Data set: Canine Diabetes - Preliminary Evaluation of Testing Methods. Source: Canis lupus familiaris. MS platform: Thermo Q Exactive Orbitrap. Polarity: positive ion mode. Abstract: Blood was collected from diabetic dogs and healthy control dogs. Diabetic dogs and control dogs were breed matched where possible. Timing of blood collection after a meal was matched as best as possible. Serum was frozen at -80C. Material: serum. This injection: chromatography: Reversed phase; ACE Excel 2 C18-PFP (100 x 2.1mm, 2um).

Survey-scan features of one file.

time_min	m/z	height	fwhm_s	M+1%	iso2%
7.64	167.0124	6.2e6	223	-	-
7.65	111.0390	9.7e6	5	-	-
7.66	145.0349	1.4e6	210	-	-
7.66	140.0679	1.6e6	5	7	-
7.67	81.5204	6.8e6	3	-	-
7.69	190.0494	5.9e6	2	11	1
7.69	225.1227	2.2e6	2	11	2
7.70	261.1226	3.6e6	2	15	1
7.78	138.0911	1.5e6	3	9	-
7.87	185.1280	1.4e6	2	10	-
7.88	198.1060	2.1e7	2	8	1
7.98	263.1019	2.9e6	2	14	-
8.00	246.1693	2.2e6	2	12	1
8.05	174.1120	2.1e6	2	9	-
8.05	81.5204	8.2e6	26	-	-
8.10	220.1152	5.8e6	2	14	1
8.11	217.0966	6.2e7	2	13	1
8.11	144.0804	4.9e6	2	11	1
8.12	246.1692	6.7e6	2	13	1
8.23	174.1121	9.9e6	2	9	1
8.23	147.5595	1.9e6	2	-	-
8.23	128.1067	1.6e6	2	7	-
8.24	234.1309	1.6e6	2	16	-
8.27	194.0807	7.9e6	2	11	1
8.27	157.5439	2.0e6	2	15	-
8.42	169.0756	2.2e6	2	12	-
8.46	206.0840	1.4e6	2	7	3
8.47	89.5066	1.3e6	7	-	-
8.52	134.0445	1.7e7	2	4	1
8.52	178.0341	3.5e6	2	6	1
8.52	149.5207	7.1e6	2	2	2
8.60	251.1018	4.8e6	2	12	2
8.61	89.5066	1.4e6	3	-	-
8.62	138.0547	1.5e6	2	8	-
8.62	120.0442	1.3e6	3	7	-
8.67	182.1284	3.1e6	2	10	-
8.68	212.1176	2.9e6	2	14	-
8.69	167.0827	9.7e6	2	7	-
8.75	89.5066	1.3e6	2	-	-
8.77	163.1325	1.5e7	3	9	1
8.77	185.1143	1.3e7	3	8	1
8.77	180.1590	1.9e6	3	-	-
8.77	107.0701	1.6e6	3	5	-
8.77	142.0699	1.4e6	3	-	-
8.78	208.0962	1.8e6	2	12	-
8.87	233.0913	2.7e6	2	13	-
8.89	89.5066	1.3e6	2	-	-
8.90	89.5066	1.3e6	1	-	-
8.91	239.0882	1.8e6	3	11	2
8.94	89.5066	1.3e6	4	-	-
9.06	178.0858	3.0e6	3	11	-
9.10	89.5066	1.3e6	1	-	-
9.15	89.5066	1.4e6	3	-	-
9.18	89.5066	1.3e6	2	-	-
9.20	247.1069	2.3e6	2	15	3
9.21	352.1644	3.7e6	2	22	3
9.21	89.5066	1.4e6	2	-	-
9.22	155.0593	2.2e6	2	14	-
9.24	206.0806	4.7e6	2	11	-
9.24	163.5438	2.1e6	2	16	-
9.26	89.5066	1.3e6	4	-	-
9.30	89.5066	1.4e6	2	-	-
9.32	171.1487	2.1e6	2	10	-
9.34	191.1273	3.5e6	3	11	-
9.35	213.1091	3.6e6	4	10	1
9.41	89.5066	1.4e6	3	-	-
9.49	89.5066	1.4e6	4	-	-
9.52	240.1488	1.2e7	3	16	1
9.58	102.0338	6.4e7	293	-	-
9.58	81.5204	1.0e7	199	-	-
9.58	89.5066	1.5e6	3	-	-
9.64	89.5066	1.4e6	2	-	-
9.66	89.5066	1.4e6	1	-	-
9.69	89.5066	1.4e6	3	-	-
9.72	146.0597	2.2e6	2	19	-
9.75	89.5066	1.4e6	2	-	-
9.80	89.5066	1.4e6	2	-	-
9.83	89.5066	1.4e6	1	-	-
9.86	176.0701	6.6e6	2	11	1
9.92	227.1270	8.7e6	2	13	1
9.92	249.1089	3.0e6	2	13	1
9.92	183.1011	2.7e6	2	11	1
9.92	174.0671	2.2e6	2	17	-
10.00	153.0255	3.5e6	3	13	-
10.00	151.5440	1.9e6	3	16	-
10.01	182.0808	1.1e8	2	10	1
10.01	173.5389	1.4e7	3	16	-
10.01	226.0703	1.3e7	2	11	2
10.01	165.0543	8.6e6	2	9	1
10.01	136.0755	6.7e6	2	8	-
10.01	180.0653	4.2e6	2	9	-
10.01	245.0437	2.2e6	2	21	-
10.01	162.0308	1.8e6	2	16	-
10.01	83.0603	1.5e7	3	5	-
10.02	516.2979	1.4e6	3	29	8
10.06	89.5066	1.4e6	2	-	-
10.08	89.5066	1.3e6	1	-	-
10.13	89.5066	1.3e6	1	-	-
10.15	89.5066	1.3e6	1	-	-
10.16	89.5066	1.3e6	3	-	-
